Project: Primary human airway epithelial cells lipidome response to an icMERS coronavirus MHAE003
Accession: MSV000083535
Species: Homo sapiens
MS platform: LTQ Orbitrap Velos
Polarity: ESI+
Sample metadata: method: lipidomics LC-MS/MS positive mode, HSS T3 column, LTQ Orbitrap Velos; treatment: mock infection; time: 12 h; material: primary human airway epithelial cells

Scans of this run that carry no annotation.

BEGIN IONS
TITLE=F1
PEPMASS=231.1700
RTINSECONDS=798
203.1430 17
203.1069 4
202.1326 5
189.1273 57
175.1476 7
175.1117 100
161.1327 4
161.0961 40
149.0960 15
147.0804 32
135.0804 41
133.0648 14
109.1013 24
107.0491 5
END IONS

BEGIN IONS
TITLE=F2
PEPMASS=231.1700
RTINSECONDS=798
231.1672 4
213.2441 8
189.8243 3
189.1798 26
174.9750 100
161.8089 3
161.1831 28
149.9142 2
149.1514 21
147.9904 2
147.0998 7
135.1283 33
133.1145 6
END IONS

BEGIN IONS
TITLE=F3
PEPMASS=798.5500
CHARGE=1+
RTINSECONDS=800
279.2224 17
278.2193 41
277.2162 43
235.1964 8
234.1931 31
233.1897 38
177.1119 18
165.0909 16
147.0802 16
134.0892 27
133.0859 100
131.0701 11
121.0647 19
90.0631 14
END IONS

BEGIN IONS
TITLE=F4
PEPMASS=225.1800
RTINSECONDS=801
208.2229 24
189.2299 23
183.2373 10
182.2277 11
180.0633 8
169.1987 25
155.1275 30
151.1542 37
139.1388 8
137.1486 36
127.1067 32
123.1610 100
109.1497 42
105.1422 5
END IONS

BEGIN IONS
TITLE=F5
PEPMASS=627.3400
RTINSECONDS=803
618.6200 21
610.6243 19
609.6514 80
595.6501 17
567.5359 40
553.5615 22
551.5508 19
541.7411 21
526.7853 32
515.5421 100
488.4777 47
487.5027 50
473.5365 23
426.4468 24
END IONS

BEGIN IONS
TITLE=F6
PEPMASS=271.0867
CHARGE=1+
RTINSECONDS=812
254.3047 79
243.2833 78
238.2041 11
215.1841 100
191.2135 14
173.1733 13
170.1634 12
150.1762 15
149.1134 20
82.9035 11
END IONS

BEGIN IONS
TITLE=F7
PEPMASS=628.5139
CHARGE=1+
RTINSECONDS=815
628.5129 79
517.3934 47
516.3928 23
515.3936 5
490.3840 30
489.3766 8
475.3929 7
474.3910 11
378.2597 2
362.2694 2
141.1466 15
140.1433 100
END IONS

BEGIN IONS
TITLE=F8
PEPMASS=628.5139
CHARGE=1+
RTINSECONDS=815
611.5613 3
569.4854 15
517.6031 100
516.6065 68
515.5967 7
490.5878 42
475.6618 2
474.5814 7
378.4362 3
377.4462 2
140.1501 5
END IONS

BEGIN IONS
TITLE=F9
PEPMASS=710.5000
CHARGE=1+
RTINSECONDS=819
279.2229 16
278.2194 47
277.2160 43
235.1983 10
234.1940 26
233.1900 33
178.1164 11
177.1126 23
165.0906 20
147.0806 12
134.0893 29
133.0858 100
131.0699 9
90.0629 14
END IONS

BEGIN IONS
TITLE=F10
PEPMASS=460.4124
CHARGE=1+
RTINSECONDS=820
451.7549 6
443.4512 26
442.4962 39
425.4662 9
418.3980 5
416.4860 18
415.4868 16
404.4085 100
403.4209 21
400.4834 6
387.3786 6
350.1208 10
349.2565 22
322.6856 7
END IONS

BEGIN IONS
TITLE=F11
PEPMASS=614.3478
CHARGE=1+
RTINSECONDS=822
599.4724 9
596.4789 8
595.4773 13
502.3675 27
501.3654 71
483.3559 13
474.3522 10
459.4014 5
458.3951 9
362.2301 5
329.1117 24
273.0862 22
141.1465 9
140.1434 100
END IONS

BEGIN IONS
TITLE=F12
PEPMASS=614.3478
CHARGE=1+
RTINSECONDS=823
605.1962 7
599.8466 7
597.6855 6
596.6844 22
595.6711 23
557.5071 3
502.5692 37
501.5712 100
500.5263 4
483.5340 4
475.6939 5
474.5486 12
358.3006 4
357.2436 5
END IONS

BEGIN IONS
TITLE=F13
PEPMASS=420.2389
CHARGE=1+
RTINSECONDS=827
403.3806 100
401.4887 4
364.3348 2
357.3169 3
END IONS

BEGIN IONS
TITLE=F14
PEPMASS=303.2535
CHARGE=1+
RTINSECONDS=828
285.2757 100
275.3048 18
267.3087 8
261.2767 11
257.3153 36
247.3083 10
245.2573 16
233.2892 18
229.2038 12
219.2692 13
205.2172 7
203.2528 9
181.1421 45
149.0990 22
END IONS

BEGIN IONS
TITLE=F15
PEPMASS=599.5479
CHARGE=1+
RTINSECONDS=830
582.8765 10
581.7487 9
488.5868 78
461.2701 100
140.1685 78
END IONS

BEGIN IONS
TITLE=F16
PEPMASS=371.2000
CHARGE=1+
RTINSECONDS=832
355.1942 38
354.3643 13
353.3554 96
329.1623 27
325.2641 100
315.1887 34
297.2756 14
287.2170 11
271.1964 18
269.2165 13
259.2760 11
249.2046 34
248.2256 19
221.2249 12
END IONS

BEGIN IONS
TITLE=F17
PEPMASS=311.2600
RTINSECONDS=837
293.3477 100
292.3620 4
275.3409 24
265.3179 8
257.2887 3
255.2099 5
253.2920 3
251.2579 5
237.1829 7
169.1448 3
165.1901 7
155.1370 3
123.1180 9
109.1313 4
END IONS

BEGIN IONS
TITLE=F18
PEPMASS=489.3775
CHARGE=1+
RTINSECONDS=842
474.5605 7
471.4806 28
433.4534 6
431.4479 3
415.4195 2
377.4591 100
223.1939 4
END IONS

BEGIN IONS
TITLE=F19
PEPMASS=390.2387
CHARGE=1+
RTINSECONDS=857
362.4393 6
307.3383 19
306.3447 100
223.2195 4
END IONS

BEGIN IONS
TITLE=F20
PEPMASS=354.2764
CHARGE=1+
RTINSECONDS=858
339.3819 3
337.3523 71
323.3680 5
317.7786 3
298.3180 10
297.3607 10
296.3553 30
294.3366 9
293.3549 5
233.2921 6
176.0582 5
175.1347 76
140.1472 3
103.1188 100
END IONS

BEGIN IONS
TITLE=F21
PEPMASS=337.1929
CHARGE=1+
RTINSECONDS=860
319.3887 100
318.3775 4
309.3213 46
305.3365 4
301.2871 15
295.2930 3
291.3569 11
281.2718 73
261.3185 4
253.2480 4
225.1950 8
215.2534 6
209.2378 5
195.2302 3
END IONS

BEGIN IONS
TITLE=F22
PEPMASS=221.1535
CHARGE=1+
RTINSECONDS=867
203.2540 100
163.2065 14
160.0992 2
151.1566 21
138.1714 2
137.1494 8
119.1255 2
99.1025 8
81.0970 3
END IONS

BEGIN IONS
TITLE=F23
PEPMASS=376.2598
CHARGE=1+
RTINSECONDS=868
359.3022 14
358.3695 100
357.4140 9
340.3932 4
334.3933 12
333.4062 5
320.1866 7
319.3539 3
316.3637 4
302.2652 14
293.3304 29
274.2591 4
254.2502 3
233.2650 3
END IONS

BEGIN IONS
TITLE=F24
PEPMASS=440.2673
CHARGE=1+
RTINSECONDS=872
423.4282 100
395.4180 7
394.2891 2
380.3639 2
377.4126 9
311.1048 10
199.0260 3
END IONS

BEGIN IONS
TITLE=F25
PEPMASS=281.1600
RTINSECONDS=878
264.3234 13
263.3268 93
239.2739 4
225.2667 6
224.2293 5
207.2049 100
206.2274 44
205.1980 38
165.1734 4
151.1373 14
150.0784 12
149.1681 8
137.1466 4
123.1512 6
END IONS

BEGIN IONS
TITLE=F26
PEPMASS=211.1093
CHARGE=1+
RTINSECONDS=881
193.1540 10
155.0859 100
98.9759 30
END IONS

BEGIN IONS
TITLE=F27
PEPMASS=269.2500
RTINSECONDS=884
251.2728 42
233.2545 60
225.2654 6
213.1541 100
212.1871 36
211.1541 10
191.2112 6
157.0565 14
156.0470 9
155.0869 8
127.1429 15
123.1513 11
109.1305 7
99.0639 6
END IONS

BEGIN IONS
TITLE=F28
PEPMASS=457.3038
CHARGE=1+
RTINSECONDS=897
448.3951 2
440.4419 4
439.4245 20
438.4950 7
412.3840 3
411.3766 6
401.4481 8
399.3745 100
397.3311 3
393.4273 3
386.4646 6
288.2766 2
END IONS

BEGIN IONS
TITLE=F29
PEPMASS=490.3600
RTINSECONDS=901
473.3379 11
431.2169 100
378.2564 6
377.2519 8
361.2121 17
360.2094 9
279.2229 7
278.2191 5
177.1127 5
165.0908 9
146.9819 5
134.0891 5
133.0861 13
104.1071 66
END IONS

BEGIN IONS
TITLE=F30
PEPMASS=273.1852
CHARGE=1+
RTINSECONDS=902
256.0829 11
255.2896 100
217.2628 6
149.0956 4
END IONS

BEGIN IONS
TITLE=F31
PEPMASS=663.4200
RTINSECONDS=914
607.3909 5
551.3962 66
550.3938 100
508.3923 8
507.3893 7
396.2699 4
395.2635 7
291.2318 11
247.2051 8
177.1121 8
165.0909 5
133.0858 19
121.0648 7
103.0390 71
END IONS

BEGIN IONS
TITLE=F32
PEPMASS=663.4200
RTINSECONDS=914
655.2037 4
607.5896 16
576.6794 5
551.6039 50
550.6159 100
549.7358 4
508.6097 4
464.5406 2
395.4193 4
END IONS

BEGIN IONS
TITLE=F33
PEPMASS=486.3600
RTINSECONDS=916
469.4121 12
468.5463 20
467.5511 12
451.5146 5
441.4215 15
440.7916 5
429.4433 4
428.4570 4
427.4861 9
405.2938 4
399.4022 100
373.0732 3
351.3389 4
333.4069 3
END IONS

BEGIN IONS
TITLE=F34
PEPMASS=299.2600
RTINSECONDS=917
282.2508 6
281.1894 8
271.2823 22
271.2055 9
270.2787 24
243.1377 6
243.0992 7
215.1436 5
215.1059 13
199.0726 100
149.0594 17
143.0102 14
135.0806 4
101.0960 12
END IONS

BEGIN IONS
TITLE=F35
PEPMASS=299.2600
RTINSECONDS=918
281.3043 24
257.3070 10
243.1821 10
231.1955 2
200.0943 3
199.1479 100
END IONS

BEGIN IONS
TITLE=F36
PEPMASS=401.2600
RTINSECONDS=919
383.3300 21
373.2518 17
345.1842 18
340.2267 100
301.1662 26
300.1956 34
260.1841 16
228.8834 12
201.0776 41
200.0760 32
199.0729 49
145.0153 17
143.0105 15
106.9180 15
END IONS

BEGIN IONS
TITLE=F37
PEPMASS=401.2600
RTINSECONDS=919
384.4045 14
383.4344 11
356.3197 8
355.4002 4
301.3013 83
300.2992 100
299.2980 44
201.1581 6
200.1625 9
199.1537 11
END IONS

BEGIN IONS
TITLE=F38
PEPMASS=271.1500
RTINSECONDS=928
271.1489 8
227.1272 2
209.1169 7
183.1012 2
177.1118 3
165.0909 45
147.0803 7
133.0859 21
121.0648 100
93.0699 7
END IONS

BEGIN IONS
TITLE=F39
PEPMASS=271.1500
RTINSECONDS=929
253.2765 10
227.1861 10
215.2392 2
209.1887 48
183.1827 17
177.1716 31
165.2060 100
147.1541 2
133.0879 21
121.1029 9
89.1059 21
END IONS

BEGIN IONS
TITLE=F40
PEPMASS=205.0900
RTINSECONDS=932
164.1373 6
163.1906 52
161.1764 14
149.1943 100
145.0871 5
135.0976 97
113.0714 3
END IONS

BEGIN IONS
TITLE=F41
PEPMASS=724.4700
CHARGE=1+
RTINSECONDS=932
279.2227 3
278.2191 15
277.2161 14
235.1174 4
234.1929 9
233.1897 11
166.0941 3
165.0909 6
147.0803 4
147.0650 8
133.0857 5
121.0646 6
104.0423 14
103.0390 100
END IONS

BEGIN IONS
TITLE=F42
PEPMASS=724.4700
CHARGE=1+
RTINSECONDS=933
707.6930 27
706.6458 100
595.5880 7
594.5739 24
593.5905 9
411.4398 4
324.3477 5
323.3737 10
321.3672 13
280.2587 7
279.3007 16
236.2685 15
235.2740 25
191.1342 8
END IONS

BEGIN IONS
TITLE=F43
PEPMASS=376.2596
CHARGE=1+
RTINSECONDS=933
361.3273 3
359.3958 10
358.3831 100
357.4129 10
341.3522 3
331.3692 10
320.3682 6
319.3732 4
317.2700 3
316.3952 4
313.3030 4
303.2102 3
302.3040 11
293.2622 18
END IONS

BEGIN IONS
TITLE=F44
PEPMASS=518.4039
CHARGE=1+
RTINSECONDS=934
501.4816 9
500.5175 18
499.7179 2
483.4577 3
473.5778 3
472.5683 2
462.4770 4
460.4302 2
458.5261 3
455.4271 6
446.4945 7
390.4585 47
364.3994 45
363.3926 100
END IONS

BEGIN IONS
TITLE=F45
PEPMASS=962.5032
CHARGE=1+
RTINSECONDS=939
945.7032 26
944.7142 13
930.8131 2
929.8590 5
921.4442 2
864.9052 2
850.8409 4
849.9052 3
778.6786 3
777.6377 100
776.6805 4
691.1790 3
493.4304 75
209.2100 3
END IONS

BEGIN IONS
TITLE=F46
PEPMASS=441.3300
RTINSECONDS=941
424.4413 22
423.4177 100
422.4916 17
409.3712 13
406.4771 10
405.4754 14
396.4430 19
395.3048 17
385.3561 39
381.4702 37
378.3855 29
355.2987 8
339.2902 9
269.3017 8
END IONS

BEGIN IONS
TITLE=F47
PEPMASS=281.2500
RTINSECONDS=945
263.9902 95
238.2773 15
225.2839 100
224.2219 25
205.2285 25
197.2202 34
193.2402 18
171.1939 13
169.2021 27
165.2050 38
151.1650 15
149.1264 13
135.1786 13
125.1003 30
END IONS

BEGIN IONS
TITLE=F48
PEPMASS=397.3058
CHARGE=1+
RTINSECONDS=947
379.4172 100
378.6642 5
365.4515 6
361.4477 6
351.3405 6
341.2971 8
337.3865 17
323.3553 5
309.3752 6
275.3163 9
257.3230 6
208.2210 20
207.2214 19
163.1591 5
END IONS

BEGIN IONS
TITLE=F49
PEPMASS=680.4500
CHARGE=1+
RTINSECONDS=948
663.6346 42
662.6553 100
578.5672 15
577.5724 25
551.4847 16
550.4995 40
323.3115 14
322.3669 25
321.3229 20
279.2747 22
278.3192 34
277.3359 32
236.1949 18
235.2105 35
END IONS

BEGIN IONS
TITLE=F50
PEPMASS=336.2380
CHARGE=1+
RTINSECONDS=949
308.3036 2
292.0714 11
291.3240 100
252.2294 3
END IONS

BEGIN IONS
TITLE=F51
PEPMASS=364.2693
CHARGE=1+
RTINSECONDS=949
347.3823 7
346.3924 24
345.4290 5
319.3246 100
318.2559 7
308.3795 3
304.3015 2
263.2185 13
248.2632 2
207.2224 2
END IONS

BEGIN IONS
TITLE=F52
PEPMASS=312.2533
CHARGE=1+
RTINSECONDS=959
295.2975 7
294.3351 25
281.2978 32
263.3107 7
183.1300 100
165.2158 2
152.1972 2
121.0545 2
END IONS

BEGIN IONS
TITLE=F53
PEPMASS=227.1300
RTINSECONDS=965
210.1851 3
209.1730 47
191.1708 10
183.1455 5
165.1174 100
147.0616 3
139.1014 10
133.0716 32
121.0970 6
END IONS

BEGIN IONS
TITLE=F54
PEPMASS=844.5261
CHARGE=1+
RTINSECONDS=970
827.6537 58
825.9410 2
745.2167 2
659.8341 25
601.5715 2
575.5648 4
531.5543 5
487.4800 8
359.3723 3
227.9099 12
227.2479 100
END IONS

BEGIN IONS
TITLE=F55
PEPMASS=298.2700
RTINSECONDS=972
256.3130 61
253.2932 11
242.2153 45
238.1431 14
224.2771 7
200.2469 100
196.2388 8
193.2050 8
185.1830 14
171.2162 13
105.8618 9
83.1039 41
END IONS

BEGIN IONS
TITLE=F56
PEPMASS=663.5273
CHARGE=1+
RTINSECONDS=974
631.7160 48
616.6945 13
607.5840 28
600.7426 9
588.7022 11
571.6730 4
558.6658 19
552.6149 3
551.6029 100
550.6722 6
542.6627 14
524.5893 43
486.6505 3
412.4579 4
END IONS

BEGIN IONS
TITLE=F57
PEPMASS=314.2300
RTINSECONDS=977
305.9428 2
297.3129 100
285.8737 3
282.3108 9
268.3240 6
226.2605 3
188.1129 2
185.1927 4
END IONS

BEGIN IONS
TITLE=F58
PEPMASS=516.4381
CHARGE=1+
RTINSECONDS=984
507.8474 10
499.4676 21
498.5339 21
482.4517 6
471.4948 70
470.4499 4
457.4465 33
456.3508 6
453.5166 7
405.4287 6
404.4667 100
387.3627 20
377.4479 51
359.3858 29
END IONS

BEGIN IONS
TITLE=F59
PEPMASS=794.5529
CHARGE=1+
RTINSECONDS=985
665.4376 19
647.4277 100
629.4168 6
591.3640 2
581.3808 11
563.3696 83
479.3133 3
END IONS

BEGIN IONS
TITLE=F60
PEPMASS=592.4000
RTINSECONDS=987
575.5789 100
574.5916 85
573.8745 11
463.4419 78
462.4492 86
461.5189 39
281.2931 7
280.2906 12
237.2373 8
236.2720 20
210.2312 9
209.2225 14
191.1283 9
165.1668 8
END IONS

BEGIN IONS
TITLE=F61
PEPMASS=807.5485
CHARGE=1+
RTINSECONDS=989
807.5568 3
749.4946 11
731.4837 14
675.4217 3
665.4371 27
647.4272 100
629.4166 3
591.3645 4
581.3803 6
563.3691 34
END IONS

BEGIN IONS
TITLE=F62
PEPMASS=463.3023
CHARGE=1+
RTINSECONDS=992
454.9864 5
446.3065 49
445.5306 53
444.5091 11
419.4739 3
418.6765 2
407.3842 6
406.3653 7
405.3799 100
400.4656 3
379.4070 2
370.8328 15
350.3976 5
341.3065 2
END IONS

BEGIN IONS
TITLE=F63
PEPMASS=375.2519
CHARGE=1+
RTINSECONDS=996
333.3822 2
319.3387 2
318.3676 20
301.3286 3
292.3037 12
291.3342 100
275.0138 8
274.2941 62
217.1074 2
END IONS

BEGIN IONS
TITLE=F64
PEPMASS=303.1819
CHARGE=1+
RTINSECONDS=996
286.3496 3
285.3555 100
247.2958 17
233.2351 7
220.8549 3
220.2054 14
219.2735 46
201.2515 10
191.0695 5
165.2099 3
163.1546 4
145.1731 2
135.1398 13
END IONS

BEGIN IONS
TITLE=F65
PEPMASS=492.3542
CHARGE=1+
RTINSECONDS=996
418.2221 10
405.2491 5
394.3266 5
393.3217 7
380.2745 7
379.2700 11
375.2504 11
364.2775 55
363.2740 100
337.2701 4
303.1816 14
281.1964 5
209.1505 5
129.1275 4
END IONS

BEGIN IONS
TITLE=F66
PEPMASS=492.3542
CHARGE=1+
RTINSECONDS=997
484.0764 4
483.4497 3
475.4851 5
474.5033 29
473.4729 5
447.4787 4
436.4919 6
434.4740 3
433.5004 4
418.4919 4
406.3911 3
405.3981 100
380.4417 11
363.4445 98
END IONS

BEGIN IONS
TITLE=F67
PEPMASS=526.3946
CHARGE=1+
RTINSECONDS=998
509.5150 100
508.7091 6
483.3708 12
385.4481 3
227.2620 12
END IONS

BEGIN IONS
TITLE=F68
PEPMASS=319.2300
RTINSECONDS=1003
301.9663 9
301.3387 100
283.3193 9
263.2676 8
245.2307 5
217.2085 20
193.1935 3
191.1704 11
179.2171 7
175.1499 3
165.1725 6
149.1802 6
137.1284 5
135.1042 11
END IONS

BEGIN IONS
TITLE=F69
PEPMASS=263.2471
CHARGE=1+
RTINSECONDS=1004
218.2757 8
208.0652 9
207.1457 100
203.2206 42
189.2037 30
180.1433 15
179.2268 72
167.0262 8
150.1601 8
149.1920 98
135.0552 78
125.0979 9
121.1317 21
107.1213 11
END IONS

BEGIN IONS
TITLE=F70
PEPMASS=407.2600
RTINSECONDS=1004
378.2157 13
377.2559 15
365.2138 10
305.1879 43
304.1853 27
295.1867 11
274.9239 8
215.1410 21
186.1359 100
185.1280 71
168.1255 16
149.0595 68
136.1117 17
113.0830 10
END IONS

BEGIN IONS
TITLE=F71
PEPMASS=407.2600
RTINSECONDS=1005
389.4146 17
388.4333 3
378.2590 2
377.3813 48
376.3993 46
375.4328 5
351.3641 3
306.0970 2
305.2789 59
304.3096 100
303.3178 37
186.2336 6
185.1969 6
169.2081 4
END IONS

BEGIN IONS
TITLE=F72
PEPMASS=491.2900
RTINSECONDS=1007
491.2827 4
473.2818 21
417.2189 100
363.2743 16
363.1720 8
361.1568 31
305.0938 3
136.0525 3
END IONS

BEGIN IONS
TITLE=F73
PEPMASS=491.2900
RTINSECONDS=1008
474.1088 7
473.4068 100
435.3588 21
419.4047 4
417.3545 25
363.4099 12
END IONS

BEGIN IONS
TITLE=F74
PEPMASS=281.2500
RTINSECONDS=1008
264.3122 100
262.2624 14
236.2962 10
225.2845 38
211.1971 31
206.2312 10
175.1785 11
164.1806 7
157.1604 7
151.1717 32
147.1586 14
139.1586 12
137.1450 32
121.1314 16
END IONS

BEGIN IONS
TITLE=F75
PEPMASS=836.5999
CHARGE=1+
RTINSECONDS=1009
731.4850 3
665.4365 11
647.4275 63
629.4166 4
591.3640 8
581.3798 18
563.3693 100
545.3575 3
507.3073 7
497.3228 5
479.3127 8
361.2503 7
325.2732 5
307.2628 3
END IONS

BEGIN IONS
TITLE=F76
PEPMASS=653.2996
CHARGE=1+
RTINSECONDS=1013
635.5137 8
598.2177 5
597.4297 100
579.4203 11
541.3505 20
END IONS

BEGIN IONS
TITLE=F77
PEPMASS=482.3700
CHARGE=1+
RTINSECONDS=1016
465.4753 100
464.5152 10
437.4281 3
341.3623 11
340.3553 2
339.3544 3
227.2535 10
END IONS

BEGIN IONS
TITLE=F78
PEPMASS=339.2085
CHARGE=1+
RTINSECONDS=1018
339.2097 10
321.2786 3
283.1458 100
227.0832 10
END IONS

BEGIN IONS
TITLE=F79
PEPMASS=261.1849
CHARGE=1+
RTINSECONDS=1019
243.2472 63
233.2852 6
201.2338 12
191.2153 37
189.2079 2
187.2381 10
177.8297 8
177.1549 100
175.1915 8
173.2139 3
163.2075 63
149.1846 55
139.1653 9
135.1033 33
END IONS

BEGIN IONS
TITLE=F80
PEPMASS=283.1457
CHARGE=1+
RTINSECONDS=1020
241.2587 3
237.2365 5
227.1518 100
225.2554 7
207.2467 5
171.1618 7
163.1623 6
159.1797 3
151.1696 19
149.1868 8
141.0543 10
137.1646 6
135.1451 3
99.1122 7
END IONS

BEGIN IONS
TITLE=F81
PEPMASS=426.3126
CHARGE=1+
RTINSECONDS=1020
410.2481 6
409.4066 100
408.4892 97
384.4266 7
381.3291 49
368.4354 17
367.4199 9
366.4009 14
344.6640 5
328.3922 5
296.3452 5
260.2366 7
210.2290 8
88.0966 35
END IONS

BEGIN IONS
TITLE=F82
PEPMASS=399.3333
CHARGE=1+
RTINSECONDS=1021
382.4628 7
381.4150 50
354.3981 6
353.3836 7
343.3448 8
342.2433 4
341.3817 80
340.3159 5
339.1645 9
299.9861 5
299.2496 100
277.3352 4
255.2285 14
199.1387 12
END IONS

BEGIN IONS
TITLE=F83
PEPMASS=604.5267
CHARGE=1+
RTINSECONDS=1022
604.5273 100
492.4012 39
491.4107 1
465.3905 10
380.2763 8
353.2656 6
277.2158 3
241.1397 1
233.1893 1
141.1465 1
140.1433 34
133.0860 1
END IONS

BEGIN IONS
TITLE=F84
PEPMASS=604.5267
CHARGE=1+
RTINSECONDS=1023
587.6220 100
586.7880 17
586.0707 4
569.6562 11
559.5759 7
546.6681 4
511.4478 19
493.6772 17
491.7986 35
490.7023 5
464.6928 10
381.4360 8
353.4309 34
140.1620 11
END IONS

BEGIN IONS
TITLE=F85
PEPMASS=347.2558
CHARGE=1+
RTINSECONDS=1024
330.9289 3
330.2413 9
329.3778 100
316.2950 19
301.3344 10
269.2803 8
259.2743 7
245.2693 29
235.2495 6
225.2813 10
189.1584 9
177.2146 4
151.1525 13
149.1662 6
END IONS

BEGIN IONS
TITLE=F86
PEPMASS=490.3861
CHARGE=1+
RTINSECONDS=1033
490.3851 100
378.2601 12
377.2535 10
361.2710 1
335.2554 4
249.1456 1
223.1298 2
156.1382 1
140.1433 1
140.1069 1
END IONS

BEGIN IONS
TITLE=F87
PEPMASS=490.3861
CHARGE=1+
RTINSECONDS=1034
474.5808 3
473.5035 6
472.5414 16
445.4450 4
434.5162 4
429.4529 2
379.1110 11
378.4254 100
377.4464 62
249.2368 3
223.2698 6
END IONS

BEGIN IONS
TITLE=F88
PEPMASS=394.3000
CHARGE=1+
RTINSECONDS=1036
376.2988 3
352.3560 2
338.1966 3
310.1758 22
205.1220 100
177.1273 5
163.1115 4
155.0103 3
149.0595 8
140.1434 10
135.0804 4
123.1167 3
109.1010 3
END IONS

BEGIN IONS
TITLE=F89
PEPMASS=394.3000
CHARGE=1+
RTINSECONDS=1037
377.3784 29
376.3990 14
375.4276 4
349.3944 3
338.3572 3
205.9790 5
205.1645 100
END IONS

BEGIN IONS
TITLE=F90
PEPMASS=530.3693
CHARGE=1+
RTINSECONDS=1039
513.3737 15
512.4987 37
486.4754 11
485.4685 78
484.8335 9
467.5558 9
404.3629 28
403.4297 21
389.4651 10
373.2779 100
359.3861 9
335.3087 8
235.2137 11
209.1016 9
END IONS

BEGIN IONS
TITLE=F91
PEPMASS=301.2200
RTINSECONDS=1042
293.2167 4
292.2445 22
284.2719 15
283.3201 100
265.1518 7
264.1406 20
245.8641 10
245.2617 41
229.2158 4
217.2700 30
189.2365 10
175.1812 15
141.1845 12
135.1179 13
END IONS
